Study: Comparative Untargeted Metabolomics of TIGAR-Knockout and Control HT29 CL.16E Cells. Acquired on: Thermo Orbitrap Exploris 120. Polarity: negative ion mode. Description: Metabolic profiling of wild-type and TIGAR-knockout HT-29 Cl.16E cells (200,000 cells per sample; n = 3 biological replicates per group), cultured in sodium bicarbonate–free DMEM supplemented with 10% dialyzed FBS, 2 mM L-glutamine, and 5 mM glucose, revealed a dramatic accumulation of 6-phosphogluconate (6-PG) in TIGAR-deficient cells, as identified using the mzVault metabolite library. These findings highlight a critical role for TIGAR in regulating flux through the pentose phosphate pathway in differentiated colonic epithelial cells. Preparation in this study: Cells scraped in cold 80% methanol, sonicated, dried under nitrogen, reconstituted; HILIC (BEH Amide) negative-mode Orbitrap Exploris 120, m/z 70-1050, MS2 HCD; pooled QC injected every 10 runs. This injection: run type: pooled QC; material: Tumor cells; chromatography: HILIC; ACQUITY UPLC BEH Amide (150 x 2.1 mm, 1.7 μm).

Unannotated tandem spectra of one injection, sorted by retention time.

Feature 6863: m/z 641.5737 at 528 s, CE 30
ProductMz	intensity
94.9974	4.9
201.0720	4.5
202.0581	2.0
202.0788	100.0
203.0864	52.2
641.5733	15.9

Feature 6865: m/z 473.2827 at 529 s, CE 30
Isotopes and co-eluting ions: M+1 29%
ProductMz	intensity
61.9884	11.2
85.0293	1.8
94.9806	2.4
201.0706	3.6
202.0788	78.9
203.0861	40.3
256.9621	4.4
392.8474	2.4
454.8415	4.2
473.2823	100.0

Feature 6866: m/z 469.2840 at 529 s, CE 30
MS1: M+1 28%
ProductMz	intensity
61.9884	4.8
166.9580	2.1
201.0721	4.8
202.0788	100.0
203.0863	47.4
469.2842	16.1

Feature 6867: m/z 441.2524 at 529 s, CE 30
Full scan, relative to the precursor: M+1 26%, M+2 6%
ProductMz	intensity
61.9885	3.6
75.8774	2.3
127.0808	2.5
201.0723	3.9
202.0788	100.0
203.0862	43.3
441.2545	14.3

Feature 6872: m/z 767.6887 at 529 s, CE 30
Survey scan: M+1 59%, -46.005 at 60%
ProductMz	intensity
201.0709	2.7
202.0788	100.0
203.0859	51.7

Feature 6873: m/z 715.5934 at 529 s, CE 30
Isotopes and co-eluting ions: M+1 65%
ProductMz	intensity
76.9132	2.0
201.0706	4.0
202.0578	2.6
202.0788	100.0
203.0863	50.2
281.7413	2.2
715.5891	15.6

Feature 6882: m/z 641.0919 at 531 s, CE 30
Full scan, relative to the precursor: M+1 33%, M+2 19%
ProductMz	intensity
94.9970	22.8
96.9930	5.7
153.0195	4.2
155.0144	5.1
173.0255	11.2
175.0207	4.1
201.0716	4.9
202.0788	100.0
203.0861	48.4
387.2740	4.3

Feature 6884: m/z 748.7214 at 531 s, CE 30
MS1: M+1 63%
ProductMz	intensity
201.0715	4.2
202.0788	100.0
203.0861	51.5
339.2009	3.5
422.4384	5.1
448.4510	11.3
464.4497	6.4
700.6996	5.6
718.7079	9.5
748.7214	10.9

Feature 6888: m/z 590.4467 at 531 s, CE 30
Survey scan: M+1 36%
ProductMz	intensity
108.1378	2.2
196.8956	2.0
201.0693	3.5
202.0788	100.0
203.0863	49.0
339.1982	19.0
572.7370	4.3
590.4467	56.2

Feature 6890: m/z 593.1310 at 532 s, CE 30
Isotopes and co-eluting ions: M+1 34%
ProductMz	intensity
121.0295	29.3
201.0718	4.7
202.0788	100.0
203.0862	57.7
209.0453	17.8
281.2502	5.1
325.1840	3.5
339.1989	6.1
417.0984	5.2
574.7393	5.6

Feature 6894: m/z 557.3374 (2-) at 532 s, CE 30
ProductMz	intensity
201.0706	4.3
202.0788	100.0
203.0863	48.0
258.9629	2.0
339.1981	6.4
520.8257	2.4
538.7596	4.6
538.8348	5.1
557.3350	88.2
998.8313	2.4

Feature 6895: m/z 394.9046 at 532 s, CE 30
ProductMz	intensity
61.9885	3.7
72.9969	2.1
201.0714	5.3
202.0788	100.0
203.0862	56.8
274.8812	2.0
342.6869	2.1
376.8949	5.7

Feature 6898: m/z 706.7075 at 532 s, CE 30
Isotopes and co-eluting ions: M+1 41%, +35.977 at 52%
ProductMz	intensity
201.0703	2.9
202.0564	2.6
202.0788	100.0
203.0860	48.1
518.8831	2.0

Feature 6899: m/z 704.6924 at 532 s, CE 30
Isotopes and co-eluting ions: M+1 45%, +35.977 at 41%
ProductMz	intensity
143.9862	2.0
201.0735	2.4
202.0788	100.0
203.0859	46.1
485.0699	2.1

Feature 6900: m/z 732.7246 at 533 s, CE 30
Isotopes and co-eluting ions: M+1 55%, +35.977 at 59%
ProductMz	intensity
101.8831	2.0
201.0708	3.0
202.0788	100.0
203.0860	49.9
448.4531	4.1

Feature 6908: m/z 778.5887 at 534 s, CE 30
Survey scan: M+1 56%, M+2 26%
ProductMz	intensity
202.0788	100.0
202.1014	6.2
203.0868	48.7
283.2670	3.9
339.2018	3.1
478.4625	3.9
734.7264	3.5
742.7361	6.8
760.7485	4.8
761.5121	8.0

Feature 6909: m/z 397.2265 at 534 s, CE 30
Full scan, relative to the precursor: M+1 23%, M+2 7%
ProductMz	intensity
61.9883	26.2
65.9751	3.5
66.8872	3.5
202.0555	6.8
202.0788	100.0
202.1022	5.7
203.0861	56.2
287.1494	3.4
296.3300	3.6
397.2261	30.5

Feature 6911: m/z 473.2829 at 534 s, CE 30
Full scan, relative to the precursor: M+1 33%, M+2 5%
ProductMz	intensity
61.9883	11.7
188.9681	1.4
202.0788	42.2
203.0865	19.6
256.9594	2.5
392.8556	2.1
436.8132	1.7
454.8427	4.4
473.2824	100.0

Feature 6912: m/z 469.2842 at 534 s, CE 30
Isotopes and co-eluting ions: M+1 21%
ProductMz	intensity
54.8981	3.1
61.9885	3.8
85.8841	3.0
201.0708	4.4
202.0788	100.0
203.0862	52.9
206.0260	3.7
469.2830	24.6

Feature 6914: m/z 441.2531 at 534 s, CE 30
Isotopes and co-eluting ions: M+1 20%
ProductMz	intensity
61.9883	20.6
96.9605	3.5
202.0788	61.3
202.1019	3.5
203.0857	32.9
256.9614	4.1
338.9108	3.2
396.8834	4.5
414.8949	11.4
441.2549	100.0

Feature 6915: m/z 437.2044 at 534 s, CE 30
ProductMz	intensity
61.9885	5.8
92.8970	3.6
202.0788	100.0
203.0861	59.1
217.7659	3.0
262.1756	3.3

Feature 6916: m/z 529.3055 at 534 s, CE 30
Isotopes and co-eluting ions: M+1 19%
ProductMz	intensity
184.8639	3.1
199.9676	3.2
202.0788	100.0
202.1020	5.3
203.0862	49.1
346.0523	3.1
529.3047	12.5

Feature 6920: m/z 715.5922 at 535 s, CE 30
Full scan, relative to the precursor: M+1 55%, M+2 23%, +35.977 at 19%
ProductMz	intensity
164.8112	2.7
192.8598	2.9
202.0788	100.0
202.1019	5.8
203.0862	44.0
234.1933	3.3
243.7943	2.6
446.8737	2.7
544.6484	2.8
715.5947	32.1

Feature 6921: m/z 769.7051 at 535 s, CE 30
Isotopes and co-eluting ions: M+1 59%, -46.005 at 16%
ProductMz	intensity
155.9919	3.6
201.0719	4.4
202.0788	100.0
202.1019	5.4
203.0862	53.4
256.2362	3.5
391.7405	3.0

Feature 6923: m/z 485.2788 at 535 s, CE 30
ProductMz	intensity
61.9884	14.3
200.0498	4.7
202.0788	87.0
203.0861	43.5
224.0673	8.0
307.0101	5.2
311.1694	5.3
339.1990	15.3
440.8738	4.3
485.2786	100.0

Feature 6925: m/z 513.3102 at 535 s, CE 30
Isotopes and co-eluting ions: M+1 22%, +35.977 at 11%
ProductMz	intensity
62.9843	3.4
67.9033	3.0
81.9041	4.2
201.0724	4.2
202.0788	100.0
202.8707	3.1
203.0862	52.3
339.2004	6.9
513.3091	20.3

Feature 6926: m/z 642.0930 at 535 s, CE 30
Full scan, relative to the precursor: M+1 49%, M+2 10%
ProductMz	intensity
94.9975	6.8
139.0735	3.0
202.0788	100.0
202.1021	6.2
203.0860	52.6
257.2480	3.8
475.0527	3.1

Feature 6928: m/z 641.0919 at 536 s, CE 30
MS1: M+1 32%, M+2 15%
ProductMz	intensity
94.9970	33.3
96.9930	7.2
153.0191	5.1
155.0146	6.5
173.0249	18.1
175.0207	5.1
201.0709	6.5
202.0788	100.0
203.0862	53.4
367.0295	6.7

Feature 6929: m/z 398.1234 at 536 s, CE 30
ProductMz	intensity
61.9882	29.5
201.0700	4.0
202.0788	100.0
203.0857	50.5
354.8648	3.5
372.8470	4.8

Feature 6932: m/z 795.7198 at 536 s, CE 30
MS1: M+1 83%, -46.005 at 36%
ProductMz	intensity
202.0788	100.0
202.1019	5.9
203.0858	50.3
281.2494	5.0
325.1825	2.9
351.7807	3.2
467.2509	6.4
760.6813	4.1

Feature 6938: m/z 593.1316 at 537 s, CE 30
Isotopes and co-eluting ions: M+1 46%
ProductMz	intensity
121.0294	41.0
202.0551	5.8
202.0788	100.0
203.0860	50.4
209.0452	29.0
281.2497	8.4
311.2235	7.3
339.2006	10.5
340.2021	5.2
556.7360	4.8

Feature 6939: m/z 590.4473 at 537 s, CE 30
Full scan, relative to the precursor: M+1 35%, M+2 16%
ProductMz	intensity
100.1397	2.4
202.0578	2.5
202.0788	100.0
203.0863	53.0
208.1216	3.1
590.4465	13.3

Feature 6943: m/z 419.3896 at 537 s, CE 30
ProductMz	intensity
61.9883	19.0
80.9653	5.7
94.9811	2.9
202.0788	100.0
203.0860	53.5
339.2022	3.7
354.8663	6.5
394.8604	2.9
401.8433	7.7
419.3900	68.1

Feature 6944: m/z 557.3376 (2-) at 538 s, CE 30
ProductMz	intensity
118.9538	3.3
201.0715	3.3
202.0788	100.0
203.0860	56.3
220.6055	3.4
226.1740	3.2
312.0905	3.2
335.4104	3.5
510.6625	3.7
557.3376	25.3

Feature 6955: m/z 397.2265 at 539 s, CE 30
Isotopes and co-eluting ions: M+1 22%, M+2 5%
ProductMz	intensity
61.9884	61.6
83.0503	3.6
96.9600	6.2
202.0788	74.7
203.0862	38.2
314.8698	3.1
339.1996	8.0
354.8670	3.2
378.8964	5.8
397.2260	100.0

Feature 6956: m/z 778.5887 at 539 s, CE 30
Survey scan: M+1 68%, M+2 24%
ProductMz	intensity
201.0730	2.3
202.0788	100.0
203.0863	53.6

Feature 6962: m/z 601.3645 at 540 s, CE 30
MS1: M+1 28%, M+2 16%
ProductMz	intensity
201.0724	3.2
202.0788	100.0
203.0862	49.3
430.0715	2.0

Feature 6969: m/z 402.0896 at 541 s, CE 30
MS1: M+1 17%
ProductMz	intensity
61.9883	20.3
96.9600	12.7
121.0299	6.8
196.0291	8.7
202.0788	100.0
203.0862	47.1
339.1999	15.9
358.8790	3.8
360.0409	10.8
402.0891	18.0

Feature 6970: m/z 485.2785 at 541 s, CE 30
ProductMz	intensity
201.0727	2.2
202.0788	100.0
203.0865	48.2
339.2003	2.7
485.2776	10.7

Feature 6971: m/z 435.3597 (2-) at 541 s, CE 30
ProductMz	intensity
201.0707	3.0
202.0574	2.2
202.0788	100.0
203.0861	51.5
389.3534	3.2
435.3626	4.8
605.3817	2.0

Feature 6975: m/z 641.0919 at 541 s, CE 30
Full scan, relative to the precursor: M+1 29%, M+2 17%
ProductMz	intensity
94.9967	4.3
103.0305	2.8
202.0552	5.4
202.0788	100.0
203.0859	51.1
431.4306	3.2
595.2414	2.6

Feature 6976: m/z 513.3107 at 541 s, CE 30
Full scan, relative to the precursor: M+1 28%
ProductMz	intensity
98.9186	3.6
130.9690	3.0
202.0788	100.0
203.0862	62.6
339.1989	7.1
513.3066	19.4

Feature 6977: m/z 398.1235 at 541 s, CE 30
ProductMz	intensity
61.9884	23.7
202.0788	100.0
203.0865	49.0
339.2000	3.4

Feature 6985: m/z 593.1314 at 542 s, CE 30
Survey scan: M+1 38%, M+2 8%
ProductMz	intensity
121.0294	44.8
165.0201	8.0
202.0788	100.0
203.0860	43.3
209.0453	34.5
311.2238	6.2
325.1856	6.0
329.2347	6.1
339.2010	11.3
417.0988	7.3

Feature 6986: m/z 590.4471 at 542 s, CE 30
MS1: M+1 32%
ProductMz	intensity
202.0788	100.0
202.1022	5.7
203.0863	51.5
318.1395	3.4
590.4481	13.0

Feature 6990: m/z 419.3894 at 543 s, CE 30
ProductMz	intensity
61.9885	19.3
80.9654	5.6
119.0166	5.1
202.0788	100.0
203.0865	55.7
281.2478	4.2
339.1995	6.7
364.8182	4.4
401.8433	6.5
419.3891	93.8

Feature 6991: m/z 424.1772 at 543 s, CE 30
ProductMz	intensity
60.0122	2.8
61.9884	30.3
83.9087	2.8
118.8928	3.5
201.0715	2.9
202.0788	100.0
202.1021	4.9
203.0864	47.8
333.8235	3.2
339.2000	12.9

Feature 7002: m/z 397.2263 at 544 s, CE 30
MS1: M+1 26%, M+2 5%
ProductMz	intensity
61.9884	51.5
83.0503	3.8
96.9600	5.8
202.0788	46.1
203.0864	23.4
311.1685	2.1
339.1990	18.8
340.2019	3.0
354.8659	2.7
397.2259	100.0

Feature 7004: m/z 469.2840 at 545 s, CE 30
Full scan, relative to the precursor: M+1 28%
ProductMz	intensity
61.9883	41.3
135.9453	2.0
197.0914	3.2
202.0552	2.9
202.0788	70.9
203.0860	36.0
295.1293	2.5
311.1689	3.0
313.1397	2.2
469.2829	100.0

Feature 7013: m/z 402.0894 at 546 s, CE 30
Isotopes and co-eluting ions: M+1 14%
ProductMz	intensity
61.9883	35.6
96.9602	27.7
121.0295	10.4
196.0281	20.2
202.0788	100.0
203.0861	59.2
339.1995	38.9
348.8453	8.6
360.0418	17.3
402.0884	40.3

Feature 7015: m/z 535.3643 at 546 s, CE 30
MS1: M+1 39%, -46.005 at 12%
ProductMz	intensity
163.1127	4.9
202.0788	100.0
203.0856	50.0
321.9186	2.4
339.1978	4.3
491.3765	2.9

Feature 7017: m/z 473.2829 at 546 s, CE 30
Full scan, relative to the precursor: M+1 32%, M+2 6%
ProductMz	intensity
61.9884	8.3
94.9804	1.2
166.0618	1.3
202.0788	30.4
203.0861	15.3
256.9605	1.2
311.1673	1.2
339.1987	2.6
454.8424	1.5
473.2825	100.0

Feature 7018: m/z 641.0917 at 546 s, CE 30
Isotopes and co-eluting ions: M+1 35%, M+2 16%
ProductMz	intensity
94.9972	4.1
201.0690	3.8
202.0788	100.0
203.0863	38.8
451.9503	2.7

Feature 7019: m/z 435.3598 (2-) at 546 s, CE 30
ProductMz	intensity
106.4390	2.7
132.9849	3.2
172.6771	2.8
202.0559	3.0
202.0788	100.0
203.0863	45.2
417.3525	6.3
435.3648	8.3
517.4016	3.0
683.2640	3.4

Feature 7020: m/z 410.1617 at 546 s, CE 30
ProductMz	intensity
51.0712	2.5
61.9883	5.5
98.9378	2.6
135.9462	3.6
202.0581	3.0
202.0788	100.0
203.0863	46.8
325.1854	9.0
391.2315	4.4

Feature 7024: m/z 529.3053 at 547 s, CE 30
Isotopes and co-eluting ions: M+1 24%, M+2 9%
ProductMz	intensity
201.0690	3.2
202.0788	100.0
203.0862	52.4
298.7670	3.4
529.3047	16.1

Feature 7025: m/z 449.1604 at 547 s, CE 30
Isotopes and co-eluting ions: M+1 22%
ProductMz	intensity
75.1106	3.0
201.0717	4.7
202.0575	3.3
202.0788	100.0
202.1020	6.0
203.0863	53.8
311.6830	3.2

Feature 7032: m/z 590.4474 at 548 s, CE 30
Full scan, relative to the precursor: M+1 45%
ProductMz	intensity
172.1525	2.0
201.0704	2.5
202.0548	3.8
202.0788	69.7
203.0860	32.9
311.1692	3.3
325.1828	5.5
339.1984	15.2
350.2367	2.9
590.4455	100.0

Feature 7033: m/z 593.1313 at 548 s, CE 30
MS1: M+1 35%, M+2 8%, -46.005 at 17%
ProductMz	intensity
112.9557	3.1
121.0299	7.4
201.0706	3.0
202.0582	2.8
202.0788	100.0
203.0860	49.2
208.2607	2.9
209.0459	8.3
339.2001	6.4
395.8321	2.7

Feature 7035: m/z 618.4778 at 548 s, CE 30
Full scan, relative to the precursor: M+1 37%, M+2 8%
ProductMz	intensity
107.0090	2.8
201.0714	4.0
202.0788	100.0
202.1020	4.4
203.0864	44.8
230.1289	2.5
452.3104	2.4
535.5375	2.7
600.9861	2.6
618.4757	16.3

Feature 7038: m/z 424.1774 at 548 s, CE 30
ProductMz	intensity
50.9771	2.6
61.9884	19.5
64.0884	3.6
94.9802	2.9
146.1162	3.6
201.0706	3.6
202.0788	100.0
203.0861	54.8
339.1998	21.5
340.2031	3.4

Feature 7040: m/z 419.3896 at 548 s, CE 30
ProductMz	intensity
131.9254	3.1
201.0707	3.5
202.0788	100.0
203.0863	57.4
316.2256	3.6
415.9081	3.3
419.3887	9.4

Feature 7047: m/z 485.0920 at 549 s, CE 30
ProductMz	intensity
53.9206	10.6
61.9883	19.6
96.9598	10.8
180.0774	12.7
200.0502	16.9
202.0788	100.0
203.0865	50.5
224.0679	35.8
311.1695	18.2
339.1977	18.8

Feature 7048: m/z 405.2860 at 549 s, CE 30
ProductMz	intensity
69.0508	2.6
80.9652	10.3
202.0788	100.0
203.0862	46.4
267.8762	2.9

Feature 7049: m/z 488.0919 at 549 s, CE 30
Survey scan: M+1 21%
ProductMz	intensity
68.9468	2.8
88.0712	3.7
202.0552	6.7
202.0788	100.0
203.0860	49.5
224.0662	3.0
262.1077	2.4

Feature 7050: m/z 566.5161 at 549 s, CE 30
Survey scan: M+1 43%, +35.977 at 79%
ProductMz	intensity
61.9885	3.6
202.0552	6.6
202.0788	100.0
203.0863	53.4
392.8107	3.1
566.5180	4.6

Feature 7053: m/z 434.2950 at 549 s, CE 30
ProductMz	intensity
97.9827	3.6
201.0274	2.9
201.0712	4.4
202.0552	5.7
202.0788	100.0
203.0859	49.3
384.4261	3.2
389.3504	3.4
420.8790	2.7
434.2892	15.2

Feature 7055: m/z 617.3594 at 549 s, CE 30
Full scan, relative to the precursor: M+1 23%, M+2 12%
ProductMz	intensity
201.0695	3.8
202.0788	100.0
202.1020	6.2
203.0855	50.9
354.1516	2.8
411.7052	2.9
617.3608	27.2

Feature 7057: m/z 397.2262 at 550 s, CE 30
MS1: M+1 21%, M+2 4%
ProductMz	intensity
61.9883	18.0
96.9599	6.1
202.0788	16.1
203.0860	7.5
242.1026	1.5
311.1683	1.5
312.1720	1.5
339.1990	14.7
340.2020	1.9
397.2255	100.0

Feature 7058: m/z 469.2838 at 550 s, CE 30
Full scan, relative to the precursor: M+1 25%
ProductMz	intensity
61.9884	7.0
113.0406	2.8
133.8392	3.6
173.0647	2.9
201.0706	3.7
202.0551	5.2
202.0788	100.0
203.0860	49.6
239.1262	2.8
469.2820	49.7

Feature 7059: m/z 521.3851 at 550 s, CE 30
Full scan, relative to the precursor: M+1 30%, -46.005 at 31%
ProductMz	intensity
163.1131	6.1
184.9369	3.6
201.0707	2.5
202.0788	100.0
203.0862	45.3
230.9005	2.6
294.3358	2.7
325.1847	3.0
367.1490	2.6
477.3929	4.7

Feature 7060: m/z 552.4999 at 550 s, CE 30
ProductMz	intensity
119.9246	3.2
201.0712	3.5
202.0554	4.8
202.0788	100.0
203.0862	50.4
423.6733	3.4
552.5033	4.5

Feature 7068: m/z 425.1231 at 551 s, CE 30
ProductMz	intensity
61.9883	25.3
89.8810	3.2
202.0788	100.0
202.9782	3.7
203.0857	56.5
325.1849	4.3
339.1992	15.4
340.2022	6.6

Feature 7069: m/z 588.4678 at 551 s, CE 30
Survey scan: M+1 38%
ProductMz	intensity
162.0275	2.9
202.0788	100.0
202.1021	5.8
203.0862	57.4
588.4669	14.8

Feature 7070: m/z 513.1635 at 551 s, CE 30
ProductMz	intensity
202.0788	100.0
203.0862	55.2
219.9459	2.8
299.6891	2.9
339.1987	14.1
411.7922	2.8

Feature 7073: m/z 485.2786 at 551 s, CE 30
ProductMz	intensity
201.0710	3.6
202.0551	4.2
202.0788	100.0
203.0598	3.0
203.0862	44.8
224.0679	6.0
311.1685	3.4
333.0947	2.9
339.2003	3.1
485.2779	45.6

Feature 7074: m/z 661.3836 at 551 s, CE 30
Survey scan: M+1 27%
ProductMz	intensity
111.9535	3.0
202.0788	100.0
202.7932	2.9
203.0860	50.4
325.1854	5.7
339.2001	4.9
357.3597	2.8
413.2992	3.1
661.3829	29.2

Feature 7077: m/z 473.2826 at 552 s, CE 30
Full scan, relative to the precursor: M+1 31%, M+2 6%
ProductMz	intensity
61.9884	1.7
80.9650	0.7
94.9809	1.2
202.0552	0.8
202.0788	12.4
203.0860	7.2
299.2575	0.8
339.1999	2.6
387.9802	0.8
473.2821	100.0

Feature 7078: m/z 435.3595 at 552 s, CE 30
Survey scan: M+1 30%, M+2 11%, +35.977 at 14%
ProductMz	intensity
202.0788	100.0
203.0862	53.7
300.9470	3.0
389.3540	4.6
417.3481	4.4
418.3415	2.7
435.3604	7.0

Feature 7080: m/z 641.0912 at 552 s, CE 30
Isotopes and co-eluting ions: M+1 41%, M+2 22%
ProductMz	intensity
72.9132	2.5
94.9973	4.5
98.9525	3.0
201.0700	4.5
202.0572	2.4
202.0788	100.0
202.1021	5.4
203.0864	54.1

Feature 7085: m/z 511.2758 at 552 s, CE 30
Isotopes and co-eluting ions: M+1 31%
ProductMz	intensity
135.9450	2.9
136.8893	3.4
154.9471	5.8
172.9584	8.7
202.0433	3.4
202.0788	100.0
203.0862	55.4
270.2808	2.8

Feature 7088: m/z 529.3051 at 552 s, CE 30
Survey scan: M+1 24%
ProductMz	intensity
201.0704	3.1
202.0788	100.0
203.0861	55.6
529.3050	39.6

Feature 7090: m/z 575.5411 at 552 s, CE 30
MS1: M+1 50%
ProductMz	intensity
188.8495	3.2
201.0694	3.3
202.0555	6.9
202.0788	100.0
203.0856	60.2
281.2499	18.9
349.3474	3.4

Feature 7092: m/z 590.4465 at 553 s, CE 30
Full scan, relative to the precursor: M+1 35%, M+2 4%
ProductMz	intensity
135.9452	1.2
202.0788	34.1
203.0858	18.4
281.2487	1.4
311.1668	1.5
325.1840	5.3
336.2213	1.2
339.2007	10.5
350.2364	2.3
590.4467	100.0

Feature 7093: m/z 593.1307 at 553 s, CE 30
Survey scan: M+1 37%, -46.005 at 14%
ProductMz	intensity
121.0293	13.4
201.0706	3.7
202.0788	100.0
202.1021	5.7
203.0860	47.8
209.0466	10.8
272.9304	3.3
338.7069	2.7
339.1991	10.1
417.1029	3.2

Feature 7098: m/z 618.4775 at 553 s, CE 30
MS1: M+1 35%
ProductMz	intensity
201.0728	3.7
202.0788	100.0
203.0864	51.1
339.1978	4.6
565.3947	2.4
618.4773	30.5

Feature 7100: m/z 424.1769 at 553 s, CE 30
ProductMz	intensity
61.9884	8.6
80.9651	4.6
82.9614	4.8
135.9470	2.5
202.0549	5.6
202.0788	100.0
203.0863	48.9
325.1827	3.6
339.1991	24.1
340.1975	4.2

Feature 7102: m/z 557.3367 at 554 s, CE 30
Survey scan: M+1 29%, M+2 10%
ProductMz	intensity
61.9272	4.7
61.9884	2.0
96.9602	2.5
135.9453	1.8
202.0788	37.1
203.0863	17.9
339.2000	3.7
340.2035	2.2
473.2816	3.0
557.3360	100.0

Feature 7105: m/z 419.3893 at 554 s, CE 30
ProductMz	intensity
51.9937	3.6
168.1140	3.6
202.0788	100.0
203.0862	54.2
214.2358	4.4
350.7709	3.4
419.3931	17.9

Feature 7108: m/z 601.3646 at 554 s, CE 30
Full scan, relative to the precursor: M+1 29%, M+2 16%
ProductMz	intensity
176.8113	3.2
201.0725	3.6
202.0554	7.0
202.0788	100.0
203.0865	53.3
601.3591	49.0

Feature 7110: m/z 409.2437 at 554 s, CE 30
ProductMz	intensity
70.0969	3.4
119.0167	6.4
135.9456	6.6
201.0726	3.7
202.0553	4.6
202.0788	100.0
203.0863	50.5
221.0297	5.9
325.1843	13.1
391.2352	13.1

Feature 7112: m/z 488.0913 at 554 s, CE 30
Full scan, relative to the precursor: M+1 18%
ProductMz	intensity
61.9885	10.7
80.9653	7.1
180.0788	10.0
183.0778	12.4
200.0504	13.7
202.0788	100.0
203.0865	55.7
224.0677	27.4
227.0670	12.8
325.1853	12.4

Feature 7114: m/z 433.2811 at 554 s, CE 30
ProductMz	intensity
80.9653	16.3
202.0553	7.5
202.0788	100.0
203.0858	54.5

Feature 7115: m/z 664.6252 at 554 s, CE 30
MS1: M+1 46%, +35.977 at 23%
ProductMz	intensity
137.1796	3.0
191.1452	2.9
202.0788	100.0
203.0863	53.2
325.1854	3.9
339.2021	3.4
609.1365	3.4

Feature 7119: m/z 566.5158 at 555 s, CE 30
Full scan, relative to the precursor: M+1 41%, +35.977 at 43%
ProductMz	intensity
202.0553	6.0
202.0788	100.0
202.1018	6.0
203.0858	50.7
339.2027	5.7
566.5175	9.2

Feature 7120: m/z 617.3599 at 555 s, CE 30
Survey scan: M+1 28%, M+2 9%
ProductMz	intensity
82.9750	3.1
181.1288	3.4
202.0788	100.0
202.1020	6.3
203.0859	57.5
617.3554	33.3

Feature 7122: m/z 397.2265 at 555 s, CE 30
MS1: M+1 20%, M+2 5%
ProductMz	intensity
61.9883	8.3
83.0501	1.6
96.9602	4.9
202.0788	13.4
203.0865	5.9
242.1028	1.3
339.1994	12.4
340.2025	1.7
351.3627	1.3
397.2258	100.0

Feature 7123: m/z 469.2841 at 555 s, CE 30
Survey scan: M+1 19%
ProductMz	intensity
61.9883	6.2
82.9705	3.2
201.0712	4.3
202.0788	100.0
203.0867	54.9
265.7639	3.6
287.1948	3.5
330.9765	3.5
469.2834	84.4

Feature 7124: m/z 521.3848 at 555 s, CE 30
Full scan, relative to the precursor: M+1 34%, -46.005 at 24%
ProductMz	intensity
125.8348	2.8
160.9178	3.2
163.1132	12.6
184.8310	3.7
184.9392	3.3
202.0552	6.2
202.0788	100.0
203.0862	47.0
222.7466	3.1

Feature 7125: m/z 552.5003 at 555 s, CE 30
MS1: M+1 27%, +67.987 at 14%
ProductMz	intensity
91.0834	3.7
98.0214	3.3
202.0788	100.0
203.0864	46.3
261.2238	3.7
552.5025	7.9

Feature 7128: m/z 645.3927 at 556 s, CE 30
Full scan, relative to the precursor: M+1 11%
ProductMz	intensity
188.9707	3.5
202.0788	100.0
203.0862	52.0
339.2007	6.4
489.7434	3.3
627.5178	10.5
645.3851	42.7

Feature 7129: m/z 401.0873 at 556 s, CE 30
ProductMz	intensity
121.0303	5.8
196.0286	4.9
202.0788	100.0
202.1020	6.1
203.0862	49.9
313.0699	6.0
339.1992	5.0

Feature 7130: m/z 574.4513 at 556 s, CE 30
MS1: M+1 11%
ProductMz	intensity
201.0683	2.8
202.0788	100.0
203.0860	45.1
281.2489	8.7
377.0141	3.2
574.4503	17.4

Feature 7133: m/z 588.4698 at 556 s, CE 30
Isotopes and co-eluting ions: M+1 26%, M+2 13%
ProductMz	intensity
76.9739	3.5
114.9071	3.4
202.0788	100.0
202.1020	6.3
203.0864	49.9
588.4668	22.4

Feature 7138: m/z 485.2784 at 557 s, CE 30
ProductMz	intensity
180.0785	4.3
200.0509	4.2
202.0551	6.5
202.0788	100.0
203.0858	47.6
224.0677	8.5
276.7077	3.2
331.9547	2.7
374.6905	2.8
485.2789	49.0

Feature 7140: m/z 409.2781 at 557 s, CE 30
ProductMz	intensity
119.0171	6.7
135.9447	6.1
201.0694	4.4
202.0788	100.0
202.1159	3.9
203.0862	49.6
221.0325	5.3
325.1843	13.2
391.2323	9.0
409.2820	19.8

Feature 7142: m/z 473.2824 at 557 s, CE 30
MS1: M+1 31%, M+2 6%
ProductMz	intensity
61.9884	0.8
94.9808	1.2
166.0617	0.5
202.0553	0.7
202.0788	11.0
203.0867	4.8
299.2589	0.6
339.2012	1.9
473.2822	100.0

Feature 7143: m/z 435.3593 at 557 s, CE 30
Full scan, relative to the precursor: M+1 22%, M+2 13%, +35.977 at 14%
ProductMz	intensity
72.0957	2.9
190.0591	2.9
201.0698	3.0
202.0788	100.0
203.0858	52.5
287.1440	2.9
389.3533	11.7
417.3491	7.6
435.3605	10.7

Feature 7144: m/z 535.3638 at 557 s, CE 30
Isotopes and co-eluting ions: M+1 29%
ProductMz	intensity
111.9974	3.2
163.1131	10.8
202.0550	5.6
202.0788	100.0
203.0863	58.3
249.8031	3.4
339.1971	3.6
491.3754	6.1

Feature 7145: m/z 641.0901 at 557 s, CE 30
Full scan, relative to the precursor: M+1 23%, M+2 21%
ProductMz	intensity
80.9433	3.2
94.9975	4.3
202.0788	100.0
203.0857	51.0

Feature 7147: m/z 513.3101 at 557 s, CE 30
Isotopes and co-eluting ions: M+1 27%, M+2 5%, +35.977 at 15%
ProductMz	intensity
57.0352	4.4
61.9884	2.6
96.9603	2.9
135.9454	2.4
137.9406	1.9
202.0788	27.1
203.0863	12.8
339.2000	18.1
340.2025	2.6
513.3099	100.0

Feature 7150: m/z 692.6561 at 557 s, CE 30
ProductMz	intensity
105.9108	2.9
116.8430	2.9
175.2215	2.6
201.0699	4.7
202.0553	4.3
202.0788	100.0
203.0854	49.2
321.6893	3.0

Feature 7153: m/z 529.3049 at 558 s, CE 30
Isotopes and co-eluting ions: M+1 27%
ProductMz	intensity
93.9864	2.7
201.0696	3.2
202.0788	100.0
203.0862	50.8
406.2113	3.0
529.3036	36.2

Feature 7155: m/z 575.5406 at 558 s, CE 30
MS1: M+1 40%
ProductMz	intensity
202.0788	100.0
203.0866	49.2
281.2478	20.5
289.7485	2.9
295.2635	3.4
297.3189	3.2

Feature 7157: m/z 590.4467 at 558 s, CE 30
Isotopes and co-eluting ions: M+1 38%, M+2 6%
ProductMz	intensity
135.9447	1.8
202.0552	1.5
202.0788	28.6
203.0862	16.4
281.2488	1.7
311.1679	1.6
325.1841	4.8
339.1990	7.5
350.2358	3.0
590.4462	100.0

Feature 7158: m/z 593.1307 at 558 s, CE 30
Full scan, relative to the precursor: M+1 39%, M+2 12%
ProductMz	intensity
89.9057	3.3
121.0297	12.0
202.0551	5.9
202.0788	100.0
202.1020	6.0
203.0863	60.1
209.0442	7.2
302.0189	3.0
339.1985	12.5
448.3425	3.2

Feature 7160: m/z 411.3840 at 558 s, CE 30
ProductMz	intensity
135.9450	2.9
202.0788	100.0
203.0857	58.4
293.0522	3.2
365.3741	3.5
411.3853	8.9

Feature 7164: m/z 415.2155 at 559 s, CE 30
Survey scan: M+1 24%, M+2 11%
ProductMz	intensity
152.9870	11.8
186.2414	3.0
201.0690	3.4
202.0788	100.0
202.1020	6.1
203.0862	48.3
261.2227	8.5
415.2159	12.4
